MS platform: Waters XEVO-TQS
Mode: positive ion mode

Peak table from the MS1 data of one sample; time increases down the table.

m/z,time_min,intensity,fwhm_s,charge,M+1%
178.252,9.47,4.3e6,14,-,-
236.011,9.50,1.3e7,6,-,-
233.834,9.50,1.1e7,8,-,-
235.883,9.50,1.0e7,6,-,-
233.770,9.50,1.0e7,8,-,-
233.642,9.50,1.0e7,8,-,-
235.691,9.50,1.0e7,8,-,-
233.706,9.50,9.4e6,8,-,-
236.267,9.50,9.2e6,6,-,-
236.075,9.50,9.2e6,6,-,-
235.819,9.50,9.1e6,8,-,-
233.898,9.50,8.8e6,8,-,-
235.755,9.50,8.6e6,8,-,-
233.962,9.50,8.5e6,8,-,-
234.026,9.50,8.2e6,8,-,-
233.514,9.50,8.1e6,8,-,-
235.627,9.50,8.0e6,8,-,-
235.563,9.50,7.8e6,10,-,-
236.203,9.50,7.7e6,6,-,-
236.139,9.50,7.5e6,10,-,-
234.218,9.50,7.4e6,8,-,-
233.578,9.50,7.4e6,6,-,-
234.154,9.50,7.0e6,8,-,-
234.282,9.50,6.9e6,10,-,-
195.157,9.50,5.2e6,10,-,-
195.221,9.50,4.9e6,10,-,-
235.371,9.50,4.6e6,8,-,-
195.029,9.50,4.2e6,8,-,-
195.093,9.50,3.3e6,14,-,-
224.101,9.53,5.3e6,20,-,-
224.037,9.53,4.8e6,20,-,-
223.845,9.53,4.7e6,20,-,-
194.965,9.53,3.7e6,10,-,-
193.876,9.53,3.3e6,22,-,-
292.936,9.57,3.3e6,27,-,-
292.808,9.57,3.2e6,24,-,-
149.755,9.57,2.9e6,18,-,-
112.292,9.60,4.9e6,20,-,-
112.228,9.60,4.2e6,18,-,-
222.436,9.60,3.6e6,18,-,-
216.993,9.60,2.4e6,8,-,-
153.982,9.64,2.9e6,8,-,-
101.277,9.64,2.8e6,10,-,-
154.046,9.64,2.3e6,16,-,-
128.750,9.64,2.1e6,14,-,-
125.997,9.67,8.3e6,18,-,-
126.317,9.67,6.9e6,16,-,-
125.740,9.67,6.4e6,18,-,-
126.061,9.67,6.0e6,20,-,-
125.805,9.67,4.8e6,18,-,-
127.277,9.67,3.7e6,18,-,-
125.548,9.67,3.6e6,14,-,-
150.203,9.67,2.1e6,10,-,-
280.578,9.70,3.2e6,20,-,-
156.287,9.70,3.1e6,12,-,-
112.868,9.70,3.0e6,16,-,-
83.089,9.70,1.8e6,16,-,-
112.036,9.74,3.9e6,24,-,-
126.829,9.74,2.8e6,16,-,-
111.588,9.74,2.6e6,18,-,-
111.075,9.77,8.3e6,24,-,-
111.331,9.77,7.5e6,16,-,-
110.691,9.77,6.5e6,24,-,-
111.396,9.77,6.4e6,14,-,-
110.883,9.77,5.9e6,24,-,-
111.780,9.77,4.0e6,14,-,-
68.680,9.77,2.3e6,14,-,-
155.839,9.77,2.2e6,10,-,-
155.070,9.77,2.2e6,10,-,-
82.897,9.77,2.1e6,18,-,-
193.684,9.81,2.7e6,20,-,-
84.818,9.81,2.4e6,16,-,-
113.125,9.84,4.5e6,14,-,-
157.824,9.84,3.1e6,22,-,-
157.888,9.84,2.1e6,18,-,-
85.139,9.87,3.0e6,16,-,-
